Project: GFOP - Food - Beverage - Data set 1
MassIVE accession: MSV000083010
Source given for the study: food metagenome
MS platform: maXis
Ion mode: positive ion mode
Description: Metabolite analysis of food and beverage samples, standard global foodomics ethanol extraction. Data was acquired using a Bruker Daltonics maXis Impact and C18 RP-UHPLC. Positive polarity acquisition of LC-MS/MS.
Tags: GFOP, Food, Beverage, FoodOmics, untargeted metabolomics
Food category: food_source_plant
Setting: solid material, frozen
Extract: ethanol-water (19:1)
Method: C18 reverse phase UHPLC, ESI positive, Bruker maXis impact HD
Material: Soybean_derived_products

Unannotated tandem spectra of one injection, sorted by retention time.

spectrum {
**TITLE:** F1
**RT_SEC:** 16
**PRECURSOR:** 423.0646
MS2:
(185.042, 23%)
(186.046, 2%)
(203.052, 58%)
(204.057, 4%)
(217.071, 1%)
(244.080, 2%)
(245.061, 1%)
(365.105, 100%)
(366.107, 11%)
(367.107, 3%)
}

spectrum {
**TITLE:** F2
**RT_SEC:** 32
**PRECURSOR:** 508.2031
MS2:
(103.055, 3%)
(120.080, 88%)
(121.084, 12%)
(131.050, 4%)
(149.059, 4%)
(166.086, 100%)
(167.089, 9%)
(311.075, 2%)
}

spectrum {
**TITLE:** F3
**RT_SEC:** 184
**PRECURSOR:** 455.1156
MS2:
(149.020, 12%)
(185.042, 6%)
(267.083, 6%)
(311.075, 5%)
(329.083, 21%)
(393.118, 10%)
(395.105, 6%)
(455.118, 100%)
}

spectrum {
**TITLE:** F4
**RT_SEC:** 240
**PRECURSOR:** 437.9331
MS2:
(129.100, 3%)
(147.044, 25%)
(148.044, 5%)
(153.018, 41%)
(157.098, 10%)
(185.091, 5%)
(211.115, 4%)
(273.075, 100%)
(274.080, 25%)
(282.148, 3%)
}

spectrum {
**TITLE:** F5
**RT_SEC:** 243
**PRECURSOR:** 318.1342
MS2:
(127.038, 9%)
(149.056, 3%)
(149.083, 3%)
(164.107, 13%)
(179.035, 4%)
(187.072, 3%)
(189.046, 4%)
(192.065, 3%)
(192.102, 100%)
(193.105, 12%)
}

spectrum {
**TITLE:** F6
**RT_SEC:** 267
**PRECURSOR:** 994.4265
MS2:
(136.074, 59%)
(188.069, 45%)
(205.097, 100%)
(273.123, 67%)
(301.116, 40%)
(306.145, 48%)
(419.194, 71%)
(588.247, 57%)
(606.255, 96%)
(994.428, 48%)
}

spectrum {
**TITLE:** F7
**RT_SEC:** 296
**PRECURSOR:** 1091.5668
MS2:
(141.015, 21%)
(163.060, 26%)
(203.179, 18%)
(405.353, 22%)
(423.362, 100%)
(424.371, 25%)
(441.368, 19%)
(573.411, 16%)
(581.388, 14%)
(599.393, 18%)
}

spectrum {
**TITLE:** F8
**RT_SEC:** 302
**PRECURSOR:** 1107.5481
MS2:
(141.018, 23%)
(159.093, 13%)
(163.060, 30%)
(321.085, 12%)
(419.188, 14%)
(421.348, 60%)
(422.351, 18%)
(439.358, 100%)
(440.362, 29%)
(457.369, 32%)
}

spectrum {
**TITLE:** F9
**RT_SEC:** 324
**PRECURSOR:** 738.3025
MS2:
(109.028, 91%)
(169.050, 100%)
(423.083, 47%)
(441.091, 26%)
(479.234, 32%)
(479.732, 35%)
(488.236, 48%)
(488.738, 43%)
(497.080, 54%)
(523.128, 51%)
}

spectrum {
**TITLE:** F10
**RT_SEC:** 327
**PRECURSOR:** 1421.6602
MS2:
(109.028, 33%)
(169.049, 100%)
(211.061, 13%)
(271.081, 19%)
(331.103, 95%)
(332.106, 14%)
(421.348, 16%)
(439.358, 31%)
(440.358, 7%)
(457.367, 28%)
}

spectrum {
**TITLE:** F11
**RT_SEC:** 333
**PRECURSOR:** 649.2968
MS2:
(109.029, 76%)
(127.038, 20%)
(141.018, 78%)
(169.049, 100%)
(331.100, 25%)
(439.358, 18%)
(440.364, 11%)
(462.242, 13%)
(471.238, 11%)
(485.127, 25%)
}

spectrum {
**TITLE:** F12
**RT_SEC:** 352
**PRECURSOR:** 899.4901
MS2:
(141.018, 19%)
(159.027, 21%)
(203.177, 14%)
(405.352, 33%)
(406.354, 21%)
(423.363, 100%)
(424.365, 57%)
(441.372, 69%)
(442.376, 26%)
(599.394, 14%)
}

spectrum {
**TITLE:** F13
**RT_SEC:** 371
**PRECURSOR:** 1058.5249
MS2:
(127.038, 25%)
(129.055, 12%)
(145.048, 68%)
(147.066, 15%)
(405.352, 20%)
(423.361, 70%)
(424.367, 22%)
(477.122, 100%)
(478.127, 21%)
(567.404, 14%)
}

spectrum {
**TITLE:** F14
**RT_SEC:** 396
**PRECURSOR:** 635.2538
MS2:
(228.978, 3%)
(337.274, 3%)
(455.185, 15%)
(456.198, 4%)
(461.212, 4%)
(473.129, 3%)
(473.198, 100%)
(474.205, 23%)
(475.200, 6%)
(635.255, 12%)
}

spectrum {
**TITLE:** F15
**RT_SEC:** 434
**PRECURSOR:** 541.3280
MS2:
(104.107, 17%)
(146.977, 6%)
(339.283, 8%)
(485.261, 46%)
(486.269, 7%)
(539.316, 100%)
(541.325, 6%)
}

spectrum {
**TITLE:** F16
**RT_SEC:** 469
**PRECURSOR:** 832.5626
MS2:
(184.072, 100%)
(185.076, 5%)
(573.477, 2%)
(575.497, 10%)
(674.437, 3%)
(812.537, 4%)
(813.540, 2%)
(814.552, 4%)
(829.532, 3%)
(832.568, 12%)
}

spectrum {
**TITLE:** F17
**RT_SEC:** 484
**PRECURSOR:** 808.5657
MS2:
(146.981, 11%)
(184.072, 100%)
(185.075, 5%)
(623.499, 8%)
(624.501, 5%)
(747.490, 10%)
(748.493, 5%)
(790.553, 5%)
(806.565, 14%)
(808.564, 15%)
}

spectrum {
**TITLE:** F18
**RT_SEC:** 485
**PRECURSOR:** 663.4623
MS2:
(184.073, 13%)
(277.216, 2%)
(622.026, 8%)
(663.461, 100%)
}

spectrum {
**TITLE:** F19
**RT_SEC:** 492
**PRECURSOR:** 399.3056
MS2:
(163.015, 5%)
(175.014, 11%)
(231.078, 7%)
(319.193, 6%)
(337.203, 16%)
(399.306, 100%)
}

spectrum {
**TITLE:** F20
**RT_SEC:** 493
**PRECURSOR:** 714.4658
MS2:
(125.000, 2%)
(184.072, 100%)
(185.074, 4%)
(239.233, 2%)
(282.279, 15%)
(283.280, 2%)
(306.276, 3%)
(577.516, 30%)
(578.517, 7%)
(714.466, 11%)
}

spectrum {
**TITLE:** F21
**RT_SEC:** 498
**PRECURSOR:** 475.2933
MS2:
(251.044, 100%)
(252.047, 10%)
(307.107, 82%)
(308.109, 13%)
(363.169, 95%)
(364.174, 23%)
(365.175, 4%)
(419.234, 8%)
}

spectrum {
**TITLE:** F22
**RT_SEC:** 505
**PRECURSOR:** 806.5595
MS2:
(86.097, 9%)
(146.980, 97%)
(184.071, 51%)
(601.516, 39%)
(602.517, 14%)
(623.495, 66%)
(624.499, 30%)
(747.488, 68%)
(748.490, 29%)
(806.560, 100%)
}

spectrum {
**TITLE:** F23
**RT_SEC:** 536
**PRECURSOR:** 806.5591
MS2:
(146.980, 79%)
(184.071, 6%)
(601.514, 28%)
(602.518, 10%)
(623.495, 70%)
(624.499, 32%)
(747.489, 61%)
(748.490, 30%)
(749.497, 8%)
(806.561, 100%)
}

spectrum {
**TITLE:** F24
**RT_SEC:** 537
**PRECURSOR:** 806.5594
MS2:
(146.980, 75%)
(184.069, 12%)
(601.512, 29%)
(602.512, 8%)
(623.495, 60%)
(624.498, 25%)
(747.488, 64%)
(748.489, 30%)
(749.496, 9%)
(806.558, 100%)
}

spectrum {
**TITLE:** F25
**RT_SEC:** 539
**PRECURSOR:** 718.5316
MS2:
(184.073, 4%)
(265.249, 5%)
(282.277, 13%)
(308.293, 6%)
(313.272, 4%)
(339.283, 6%)
(575.500, 7%)
(577.513, 100%)
(578.516, 43%)
(579.515, 5%)
}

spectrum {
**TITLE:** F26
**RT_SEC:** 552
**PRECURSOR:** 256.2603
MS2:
(70.065, 5%)
(83.084, 12%)
(84.080, 15%)
(97.100, 7%)
(238.252, 14%)
(256.261, 100%)
}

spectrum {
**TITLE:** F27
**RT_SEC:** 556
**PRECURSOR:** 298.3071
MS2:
(84.080, 6%)
(102.090, 5%)
(256.261, 35%)
(257.266, 4%)
(298.307, 100%)
}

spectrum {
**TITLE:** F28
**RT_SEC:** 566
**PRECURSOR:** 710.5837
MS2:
(236.147, 9%)
(282.278, 7%)
(472.366, 13%)
(474.374, 31%)
(475.380, 12%)
(537.481, 100%)
(538.484, 27%)
(573.481, 12%)
(575.495, 31%)
(710.582, 85%)
}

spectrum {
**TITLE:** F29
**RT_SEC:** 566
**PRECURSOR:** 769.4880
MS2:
(164.005, 8%)
(184.072, 18%)
(195.001, 100%)
(575.503, 20%)
(576.498, 10%)
(597.478, 11%)
(625.511, 6%)
(629.544, 60%)
(630.546, 24%)
(769.489, 27%)
}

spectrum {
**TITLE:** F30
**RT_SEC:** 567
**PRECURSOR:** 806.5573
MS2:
(146.979, 80%)
(184.071, 58%)
(601.511, 25%)
(623.492, 57%)
(624.497, 24%)
(745.467, 22%)
(747.484, 57%)
(748.492, 23%)
(804.540, 36%)
(806.556, 100%)
}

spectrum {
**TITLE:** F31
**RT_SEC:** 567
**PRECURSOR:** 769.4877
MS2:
(184.070, 15%)
(195.001, 100%)
(263.237, 6%)
(575.495, 22%)
(576.495, 10%)
(597.478, 7%)
(598.479, 6%)
(629.542, 56%)
(630.541, 20%)
(769.494, 25%)
}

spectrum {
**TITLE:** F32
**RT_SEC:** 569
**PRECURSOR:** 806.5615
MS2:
(146.979, 74%)
(184.070, 100%)
(601.518, 15%)
(621.478, 24%)
(623.494, 56%)
(624.499, 22%)
(747.484, 41%)
(748.489, 24%)
(804.546, 21%)
(806.555, 75%)
}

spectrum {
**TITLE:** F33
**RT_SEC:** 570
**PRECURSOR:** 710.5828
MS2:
(236.148, 11%)
(472.352, 10%)
(474.372, 25%)
(475.376, 10%)
(537.481, 54%)
(538.485, 21%)
(539.485, 5%)
(573.479, 14%)
(575.500, 24%)
(710.586, 100%)
}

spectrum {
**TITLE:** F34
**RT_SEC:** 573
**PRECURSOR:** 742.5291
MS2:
(184.071, 40%)
(263.234, 9%)
(306.275, 10%)
(308.290, 13%)
(337.267, 10%)
(575.496, 33%)
(601.512, 89%)
(602.515, 45%)
(603.527, 100%)
(604.533, 36%)
}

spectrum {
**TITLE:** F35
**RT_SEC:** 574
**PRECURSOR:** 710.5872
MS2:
(236.147, 13%)
(260.235, 32%)
(472.364, 15%)
(474.373, 29%)
(475.377, 12%)
(532.468, 13%)
(537.483, 50%)
(538.482, 18%)
(575.497, 18%)
(710.583, 100%)
}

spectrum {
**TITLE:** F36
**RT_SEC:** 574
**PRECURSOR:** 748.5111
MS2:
(184.070, 83%)
(185.074, 6%)
(263.231, 7%)
(575.496, 100%)
(576.500, 40%)
(577.502, 7%)
(603.531, 8%)
(604.531, 44%)
(605.531, 13%)
(746.557, 9%)
}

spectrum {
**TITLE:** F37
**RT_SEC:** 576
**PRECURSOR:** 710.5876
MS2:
(472.359, 13%)
(474.375, 25%)
(475.373, 8%)
(537.480, 39%)
(538.480, 13%)
(539.501, 7%)
(573.483, 32%)
(574.484, 10%)
(575.500, 14%)
(710.584, 100%)
}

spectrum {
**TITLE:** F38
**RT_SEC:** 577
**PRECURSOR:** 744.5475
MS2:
(184.071, 90%)
(306.277, 10%)
(308.290, 9%)
(337.269, 9%)
(575.496, 64%)
(576.500, 20%)
(601.512, 100%)
(602.516, 46%)
(603.527, 88%)
(604.534, 37%)
}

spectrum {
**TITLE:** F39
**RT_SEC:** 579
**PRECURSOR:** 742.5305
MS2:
(184.071, 79%)
(263.234, 7%)
(265.246, 8%)
(306.277, 16%)
(308.292, 7%)
(575.497, 36%)
(601.512, 96%)
(602.513, 39%)
(603.526, 100%)
(604.532, 35%)
}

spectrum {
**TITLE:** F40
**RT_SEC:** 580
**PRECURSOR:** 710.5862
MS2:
(236.146, 11%)
(454.346, 5%)
(472.363, 11%)
(473.361, 8%)
(474.375, 34%)
(475.379, 10%)
(537.482, 32%)
(538.485, 19%)
(575.484, 5%)
(710.586, 100%)
}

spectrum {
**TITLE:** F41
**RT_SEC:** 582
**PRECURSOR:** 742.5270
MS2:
(184.072, 95%)
(306.273, 13%)
(308.292, 6%)
(337.271, 6%)
(575.498, 37%)
(599.495, 6%)
(601.512, 64%)
(602.516, 30%)
(603.527, 100%)
(604.529, 32%)
}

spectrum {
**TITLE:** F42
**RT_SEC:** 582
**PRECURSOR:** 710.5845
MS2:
(236.149, 8%)
(472.357, 15%)
(474.374, 29%)
(475.378, 8%)
(537.479, 49%)
(538.481, 14%)
(539.496, 5%)
(575.498, 9%)
(708.455, 4%)
(710.584, 100%)
}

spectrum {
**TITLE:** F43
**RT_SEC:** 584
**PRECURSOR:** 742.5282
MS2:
(95.084, 6%)
(184.071, 100%)
(306.276, 8%)
(308.294, 6%)
(575.497, 33%)
(599.496, 6%)
(601.511, 52%)
(602.516, 22%)
(603.528, 73%)
(604.530, 24%)
}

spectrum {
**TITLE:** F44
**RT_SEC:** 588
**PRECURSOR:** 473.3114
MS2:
(147.115, 3%)
(249.062, 23%)
(305.126, 58%)
(306.131, 12%)
(361.188, 100%)
(362.192, 27%)
(363.196, 3%)
(417.252, 20%)
(418.253, 6%)
(473.314, 3%)
}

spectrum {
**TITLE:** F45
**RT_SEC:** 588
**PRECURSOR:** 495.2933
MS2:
(494.559, 46%)
(495.156, 2%)
(495.293, 100%)
(495.561, 15%)
}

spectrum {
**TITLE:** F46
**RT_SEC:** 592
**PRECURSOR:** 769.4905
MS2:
(184.071, 100%)
(185.074, 4%)
(195.000, 52%)
(575.496, 9%)
(576.502, 4%)
(597.475, 6%)
(629.542, 7%)
(630.546, 3%)
(756.543, 2%)
(769.488, 12%)
}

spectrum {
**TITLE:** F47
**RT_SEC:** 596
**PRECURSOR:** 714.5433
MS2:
(250.249, 12%)
(262.250, 100%)
(263.253, 18%)
(280.260, 13%)
(504.472, 6%)
(516.471, 22%)
(517.475, 8%)
(534.481, 19%)
(535.485, 8%)
(696.533, 8%)
}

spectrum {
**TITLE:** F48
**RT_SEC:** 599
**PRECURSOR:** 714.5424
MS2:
(250.249, 10%)
(262.249, 100%)
(263.253, 22%)
(280.259, 13%)
(504.472, 6%)
(516.471, 25%)
(517.475, 9%)
(534.481, 17%)
(535.485, 7%)
(696.533, 7%)
}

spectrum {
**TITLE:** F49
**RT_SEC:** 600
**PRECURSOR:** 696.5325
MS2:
(245.224, 10%)
(250.250, 11%)
(262.249, 100%)
(263.250, 23%)
(516.471, 25%)
(597.479, 40%)
(598.480, 15%)
(599.495, 30%)
(600.502, 18%)
(601.510, 38%)
}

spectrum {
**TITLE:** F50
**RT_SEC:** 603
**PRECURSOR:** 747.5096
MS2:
(184.071, 100%)
(185.075, 6%)
(263.234, 5%)
(313.270, 5%)
(575.496, 57%)
(576.500, 23%)
(577.503, 5%)
(603.526, 27%)
(604.529, 14%)
(605.535, 5%)
}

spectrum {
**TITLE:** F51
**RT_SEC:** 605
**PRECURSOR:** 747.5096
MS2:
(184.070, 100%)
(185.072, 4%)
(313.271, 5%)
(337.271, 4%)
(575.494, 62%)
(576.498, 28%)
(577.507, 4%)
(603.527, 32%)
(604.529, 15%)
(605.531, 5%)
}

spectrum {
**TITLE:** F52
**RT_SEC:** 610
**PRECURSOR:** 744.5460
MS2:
(184.071, 100%)
(308.289, 10%)
(337.265, 8%)
(575.496, 97%)
(576.498, 25%)
(600.493, 9%)
(601.512, 24%)
(602.515, 11%)
(603.528, 56%)
(604.530, 25%)
}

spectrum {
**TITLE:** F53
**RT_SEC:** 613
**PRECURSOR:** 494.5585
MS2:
(426.793, 3%)
(492.546, 4%)
(494.559, 100%)
}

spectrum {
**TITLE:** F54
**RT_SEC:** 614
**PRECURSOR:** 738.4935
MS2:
(184.072, 11%)
(306.278, 10%)
(474.370, 13%)
(500.385, 18%)
(597.479, 100%)
(598.485, 54%)
(599.486, 18%)
(601.510, 18%)
(603.529, 10%)
(736.602, 96%)
}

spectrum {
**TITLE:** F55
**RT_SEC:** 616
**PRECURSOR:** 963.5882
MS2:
(337.265, 3%)
(338.268, 1%)
(577.511, 1%)
(600.500, 1%)
(617.506, 1%)
(618.511, 1%)
(683.349, 4%)
(684.353, 3%)
(794.553, 1%)
(963.588, 100%)
}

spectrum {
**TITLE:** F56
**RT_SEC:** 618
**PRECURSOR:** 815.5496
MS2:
(117.088, 6%)
(175.133, 4%)
(184.070, 47%)
(185.073, 8%)
(337.100, 3%)
(563.356, 3%)
(564.369, 4%)
(629.551, 3%)
(737.488, 4%)
(815.546, 100%)
}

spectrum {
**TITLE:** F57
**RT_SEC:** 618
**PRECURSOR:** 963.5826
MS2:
(735.488, 4%)
(792.475, 6%)
(794.542, 7%)
(795.563, 5%)
(963.588, 100%)
}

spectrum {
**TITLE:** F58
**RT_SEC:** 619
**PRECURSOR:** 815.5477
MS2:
(117.090, 4%)
(184.071, 32%)
(185.076, 5%)
(447.281, 3%)
(563.366, 3%)
(629.539, 6%)
(630.549, 3%)
(679.463, 3%)
(813.499, 8%)
(815.548, 100%)
}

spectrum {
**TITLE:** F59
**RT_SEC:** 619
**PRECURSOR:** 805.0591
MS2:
(117.090, 16%)
(146.978, 22%)
(184.070, 100%)
(389.242, 13%)
(447.288, 17%)
(505.331, 20%)
(563.368, 12%)
(621.416, 14%)
(623.492, 16%)
(747.479, 11%)
}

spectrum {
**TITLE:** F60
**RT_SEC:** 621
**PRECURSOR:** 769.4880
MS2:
(184.070, 100%)
(185.073, 4%)
(195.000, 32%)
(575.494, 5%)
(576.498, 2%)
(597.481, 2%)
(601.511, 3%)
(629.537, 3%)
(630.552, 2%)
(769.490, 10%)
}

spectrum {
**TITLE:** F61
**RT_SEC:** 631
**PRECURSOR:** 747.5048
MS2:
(148.993, 9%)
(184.070, 100%)
(263.231, 7%)
(313.265, 7%)
(575.495, 88%)
(576.497, 32%)
(577.498, 6%)
(603.529, 37%)
(604.529, 20%)
(621.475, 7%)
}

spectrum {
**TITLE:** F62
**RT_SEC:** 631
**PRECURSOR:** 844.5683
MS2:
(117.089, 2%)
(447.291, 2%)
(563.369, 4%)
(575.487, 2%)
(621.412, 3%)
(622.408, 2%)
(673.557, 2%)
(679.452, 3%)
(737.499, 2%)
(844.569, 100%)
}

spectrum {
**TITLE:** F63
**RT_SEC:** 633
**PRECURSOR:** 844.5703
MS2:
(117.089, 4%)
(146.979, 4%)
(184.068, 2%)
(563.362, 3%)
(621.416, 4%)
(679.458, 2%)
(680.455, 2%)
(782.540, 7%)
(783.559, 3%)
(844.568, 100%)
}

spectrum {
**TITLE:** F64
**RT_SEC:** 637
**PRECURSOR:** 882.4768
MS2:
(184.070, 4%)
(283.016, 9%)
(303.982, 7%)
(305.976, 100%)
(306.974, 17%)
(307.977, 6%)
(577.508, 4%)
(603.521, 4%)
(880.482, 4%)
(882.478, 48%)
}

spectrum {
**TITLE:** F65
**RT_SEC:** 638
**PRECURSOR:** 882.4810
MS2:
(184.068, 4%)
(283.014, 14%)
(303.978, 5%)
(305.974, 100%)
(306.977, 15%)
(307.973, 3%)
(577.513, 4%)
(603.521, 4%)
(880.485, 4%)
(882.477, 56%)
}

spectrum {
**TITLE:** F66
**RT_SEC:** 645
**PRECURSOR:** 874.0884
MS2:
(184.069, 4%)
(283.993, 6%)
(505.331, 3%)
(563.370, 3%)
(575.495, 8%)
(621.410, 3%)
(679.449, 3%)
(737.499, 3%)
(872.577, 7%)
(874.088, 100%)
}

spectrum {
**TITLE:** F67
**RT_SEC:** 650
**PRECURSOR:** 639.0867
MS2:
(638.753, 100%)
(639.088, 81%)
(639.416, 55%)
}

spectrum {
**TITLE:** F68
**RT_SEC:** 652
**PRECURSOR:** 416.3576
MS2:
(122.071, 5%)
(123.077, 7%)
(150.063, 17%)
(151.073, 100%)
(152.080, 14%)
(177.089, 8%)
(191.103, 14%)
(416.359, 20%)
}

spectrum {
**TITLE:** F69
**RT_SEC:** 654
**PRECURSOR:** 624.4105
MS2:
(393.964, 2%)
(413.967, 1%)
(415.963, 2%)
(455.978, 2%)
(475.984, 2%)
(477.980, 4%)
(539.995, 10%)
(558.006, 3%)
(622.017, 100%)
(624.410, 3%)
}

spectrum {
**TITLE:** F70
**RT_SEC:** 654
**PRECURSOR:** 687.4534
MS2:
(175.120, 7%)
(684.411, 8%)
(687.444, 100%)
}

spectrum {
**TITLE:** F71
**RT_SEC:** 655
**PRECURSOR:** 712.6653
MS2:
(264.262, 34%)
(265.251, 17%)
(282.273, 100%)
(283.279, 28%)
(300.284, 37%)
(573.481, 35%)
(676.650, 16%)
(694.658, 99%)
(695.656, 71%)
(712.672, 18%)
}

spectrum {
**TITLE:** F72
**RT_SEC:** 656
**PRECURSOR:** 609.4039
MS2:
(608.724, 5%)
(609.059, 9%)
(609.398, 100%)
(609.671, 6%)
(609.734, 100%)
}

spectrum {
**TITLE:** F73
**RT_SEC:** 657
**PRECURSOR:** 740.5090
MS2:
(95.084, 4%)
(123.114, 4%)
(245.222, 3%)
(263.233, 9%)
(306.275, 8%)
(307.275, 3%)
(337.266, 5%)
(599.492, 100%)
(600.495, 44%)
(601.501, 13%)
}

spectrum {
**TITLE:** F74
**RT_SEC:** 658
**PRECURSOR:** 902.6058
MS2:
(117.088, 5%)
(305.975, 7%)
(447.280, 3%)
(563.368, 3%)
(622.409, 3%)
(679.454, 3%)
(734.659, 5%)
(735.656, 3%)
(737.493, 3%)
(902.605, 100%)
}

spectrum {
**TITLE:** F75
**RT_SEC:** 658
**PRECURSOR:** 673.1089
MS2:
(447.285, 3%)
(573.485, 3%)
(575.494, 8%)
(576.490, 6%)
(673.106, 100%)
}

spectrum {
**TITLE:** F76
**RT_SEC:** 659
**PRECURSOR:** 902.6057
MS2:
(283.992, 5%)
(305.975, 3%)
(447.286, 3%)
(621.406, 5%)
(679.449, 3%)
(734.649, 6%)
(735.655, 4%)
(737.488, 3%)
(795.533, 4%)
(902.605, 100%)
}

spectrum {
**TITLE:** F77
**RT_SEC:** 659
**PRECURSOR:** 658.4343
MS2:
(655.482, 13%)
(656.468, 6%)
(658.433, 100%)
}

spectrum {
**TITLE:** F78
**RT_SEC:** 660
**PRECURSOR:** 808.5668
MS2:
(146.978, 91%)
(184.068, 27%)
(603.523, 24%)
(604.527, 12%)
(625.503, 56%)
(626.508, 32%)
(749.497, 47%)
(750.492, 34%)
(751.513, 8%)
(808.568, 100%)
}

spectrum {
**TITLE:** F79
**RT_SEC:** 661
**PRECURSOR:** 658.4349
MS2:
(655.478, 4%)
(658.431, 100%)
}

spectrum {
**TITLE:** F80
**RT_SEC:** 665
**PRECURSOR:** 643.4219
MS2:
(447.282, 6%)
(505.329, 5%)
(640.397, 6%)
(641.405, 5%)
(643.420, 100%)
}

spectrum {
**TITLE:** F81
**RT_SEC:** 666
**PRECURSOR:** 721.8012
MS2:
(95.084, 5%)
(120.960, 5%)
(461.275, 5%)
(577.504, 6%)
(599.491, 7%)
(601.511, 9%)
(623.484, 7%)
(719.442, 9%)
(721.799, 100%)
}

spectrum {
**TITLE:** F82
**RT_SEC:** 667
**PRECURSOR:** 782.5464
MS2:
(124.997, 2%)
(146.978, 18%)
(184.069, 100%)
(185.073, 3%)
(577.504, 7%)
(599.489, 11%)
(600.490, 4%)
(723.476, 10%)
(724.475, 5%)
(782.552, 15%)
}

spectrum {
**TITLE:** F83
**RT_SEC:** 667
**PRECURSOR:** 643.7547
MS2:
(643.422, 96%)
(643.753, 100%)
(644.087, 53%)
}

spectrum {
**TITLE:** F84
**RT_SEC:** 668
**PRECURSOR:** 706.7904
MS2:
(705.583, 6%)
(706.793, 72%)
(707.124, 100%)
}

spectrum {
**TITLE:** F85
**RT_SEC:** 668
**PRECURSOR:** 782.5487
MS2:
(146.978, 16%)
(184.069, 100%)
(185.071, 3%)
(577.505, 7%)
(578.508, 3%)
(599.489, 9%)
(600.489, 4%)
(723.476, 12%)
(724.480, 4%)
(782.547, 17%)
}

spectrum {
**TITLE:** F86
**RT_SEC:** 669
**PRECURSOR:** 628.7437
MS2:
(389.241, 4%)
(438.277, 4%)
(621.409, 3%)
(628.745, 100%)
}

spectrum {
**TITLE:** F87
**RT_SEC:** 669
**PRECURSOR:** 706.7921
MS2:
(409.244, 5%)
(438.284, 4%)
(496.322, 5%)
(584.381, 6%)
(706.789, 100%)
}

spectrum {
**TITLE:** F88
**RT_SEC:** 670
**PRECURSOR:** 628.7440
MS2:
(409.255, 2%)
(438.278, 3%)
(447.280, 4%)
(448.281, 2%)
(621.408, 4%)
(622.406, 2%)
(628.744, 100%)
}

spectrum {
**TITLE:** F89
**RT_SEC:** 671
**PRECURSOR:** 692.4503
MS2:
(388.230, 3%)
(477.289, 3%)
(575.494, 4%)
(692.449, 100%)
}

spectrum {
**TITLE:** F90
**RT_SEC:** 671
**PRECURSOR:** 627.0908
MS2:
(331.191, 34%)
(351.216, 27%)
(380.237, 30%)
(389.241, 35%)
(409.255, 49%)
(447.283, 43%)
(505.323, 31%)
(621.406, 74%)
(624.017, 100%)
(624.397, 31%)
}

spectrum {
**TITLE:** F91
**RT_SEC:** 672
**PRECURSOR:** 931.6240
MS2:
(184.070, 28%)
(447.283, 3%)
(505.328, 4%)
(621.399, 4%)
(737.484, 3%)
(760.569, 6%)
(762.481, 9%)
(782.552, 3%)
(783.551, 3%)
(931.621, 100%)
}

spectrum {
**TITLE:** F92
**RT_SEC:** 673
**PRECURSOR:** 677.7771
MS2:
(453.290, 3%)
(677.773, 100%)
}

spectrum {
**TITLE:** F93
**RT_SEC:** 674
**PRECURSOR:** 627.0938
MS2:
(157.117, 21%)
(342.217, 22%)
(380.238, 33%)
(389.245, 31%)
(409.242, 26%)
(447.282, 30%)
(496.820, 28%)
(563.361, 33%)
(621.400, 46%)
(624.021, 100%)
}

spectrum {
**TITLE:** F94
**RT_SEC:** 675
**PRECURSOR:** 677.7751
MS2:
(467.799, 3%)
(677.776, 100%)
}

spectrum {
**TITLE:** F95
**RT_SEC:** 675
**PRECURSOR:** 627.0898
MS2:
(389.245, 35%)
(447.290, 29%)
(467.295, 29%)
(505.317, 23%)
(563.362, 42%)
(624.014, 100%)
}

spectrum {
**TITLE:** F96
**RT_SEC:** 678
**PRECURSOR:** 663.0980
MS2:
(662.099, 5%)
(662.766, 86%)
(663.039, 4%)
(663.101, 100%)
(663.432, 44%)
}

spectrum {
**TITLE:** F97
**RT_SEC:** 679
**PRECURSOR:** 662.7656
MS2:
(659.515, 4%)
(662.765, 100%)
}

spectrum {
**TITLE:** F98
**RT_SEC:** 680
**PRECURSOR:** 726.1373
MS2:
(724.789, 5%)
(725.822, 6%)
(726.064, 5%)
(726.138, 82%)
(726.469, 100%)
}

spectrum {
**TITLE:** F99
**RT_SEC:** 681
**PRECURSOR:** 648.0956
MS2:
(99.077, 5%)
(438.275, 6%)
(563.366, 4%)
(648.090, 100%)
}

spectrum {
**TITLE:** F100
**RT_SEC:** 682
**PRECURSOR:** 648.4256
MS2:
(380.232, 3%)
(389.240, 5%)
(621.388, 4%)
(648.424, 100%)
}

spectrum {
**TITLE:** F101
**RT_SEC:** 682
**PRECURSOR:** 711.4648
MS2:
(573.470, 11%)
(708.436, 6%)
(711.460, 100%)
}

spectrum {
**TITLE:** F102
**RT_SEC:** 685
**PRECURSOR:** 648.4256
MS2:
(380.745, 2%)
(389.239, 2%)
(409.259, 2%)
(438.281, 2%)
(447.281, 2%)
(467.295, 3%)
(505.317, 2%)
(563.360, 1%)
(621.396, 2%)
(648.424, 100%)
}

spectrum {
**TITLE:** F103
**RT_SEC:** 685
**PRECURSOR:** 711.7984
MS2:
(409.255, 3%)
(447.282, 3%)
(563.361, 3%)
(573.477, 9%)
(583.379, 3%)
(711.796, 100%)
}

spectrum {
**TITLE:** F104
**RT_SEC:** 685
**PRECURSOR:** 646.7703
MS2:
(331.198, 51%)
(380.234, 50%)
(389.237, 56%)
(409.254, 73%)
(409.753, 47%)
(438.276, 92%)
(467.300, 51%)
(496.819, 50%)
(563.361, 100%)
(621.402, 67%)
}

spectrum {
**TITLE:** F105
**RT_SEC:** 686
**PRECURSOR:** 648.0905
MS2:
(389.240, 2%)
(409.260, 2%)
(409.755, 2%)
(438.278, 2%)
(447.285, 3%)
(505.323, 2%)
(525.338, 2%)
(554.358, 2%)
(621.400, 2%)
(648.088, 100%)
}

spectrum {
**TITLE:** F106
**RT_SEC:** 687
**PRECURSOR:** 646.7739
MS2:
(380.737, 59%)
(389.238, 89%)
(409.251, 47%)
(438.274, 58%)
(438.779, 78%)
(447.287, 98%)
(467.288, 58%)
(525.341, 45%)
(563.363, 78%)
(621.403, 100%)
}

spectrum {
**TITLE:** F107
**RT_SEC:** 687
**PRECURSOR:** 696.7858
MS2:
(200.206, 4%)
(482.306, 4%)
(597.470, 5%)
(601.504, 8%)
(696.785, 100%)
}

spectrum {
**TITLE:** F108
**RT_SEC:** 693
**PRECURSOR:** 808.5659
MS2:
(86.093, 10%)
(146.977, 65%)
(603.523, 30%)
(625.501, 61%)
(626.506, 17%)
(639.479, 92%)
(640.484, 34%)
(749.493, 52%)
(750.493, 26%)
(808.563, 100%)
}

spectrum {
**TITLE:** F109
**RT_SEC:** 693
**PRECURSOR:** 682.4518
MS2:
(613.460, 4%)
(679.464, 7%)
(682.449, 100%)
}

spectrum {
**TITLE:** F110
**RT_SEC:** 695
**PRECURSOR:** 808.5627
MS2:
(146.978, 77%)
(603.517, 24%)
(604.516, 14%)
(625.500, 60%)
(626.505, 25%)
(639.479, 31%)
(640.483, 12%)
(749.491, 50%)
(750.493, 33%)
(808.562, 100%)
}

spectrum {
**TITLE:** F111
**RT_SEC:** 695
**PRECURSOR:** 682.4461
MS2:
(431.266, 2%)
(496.322, 2%)
(680.468, 2%)
(682.446, 100%)
}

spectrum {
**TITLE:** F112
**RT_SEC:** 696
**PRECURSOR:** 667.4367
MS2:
(496.320, 3%)
(563.364, 4%)
(667.435, 100%)
}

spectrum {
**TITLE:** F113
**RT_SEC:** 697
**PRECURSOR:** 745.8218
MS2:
(148.992, 5%)
(555.345, 4%)
(743.451, 6%)
(745.819, 100%)
}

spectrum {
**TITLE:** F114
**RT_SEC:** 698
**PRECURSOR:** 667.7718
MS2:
(380.239, 3%)
(409.262, 4%)
(447.288, 3%)
(467.298, 3%)
(505.326, 3%)
(621.401, 3%)
(667.771, 100%)
}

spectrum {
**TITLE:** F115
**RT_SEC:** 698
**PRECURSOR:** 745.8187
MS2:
(621.481, 4%)
(743.440, 6%)
(745.820, 100%)
}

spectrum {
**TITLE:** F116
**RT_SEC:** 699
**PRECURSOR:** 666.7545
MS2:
(389.239, 8%)
(438.270, 12%)
(505.324, 9%)
(563.370, 9%)
(621.405, 11%)
(666.759, 100%)
}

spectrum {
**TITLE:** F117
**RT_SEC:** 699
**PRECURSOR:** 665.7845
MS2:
(365.102, 57%)
(389.241, 66%)
(438.274, 100%)
(447.285, 96%)
(467.804, 50%)
(651.753, 74%)
(663.447, 55%)
}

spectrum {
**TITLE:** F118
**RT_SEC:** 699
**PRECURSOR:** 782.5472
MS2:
(146.978, 33%)
(164.986, 3%)
(184.068, 100%)
(577.504, 11%)
(578.509, 5%)
(599.484, 18%)
(600.488, 8%)
(723.475, 19%)
(724.477, 8%)
(782.548, 34%)
}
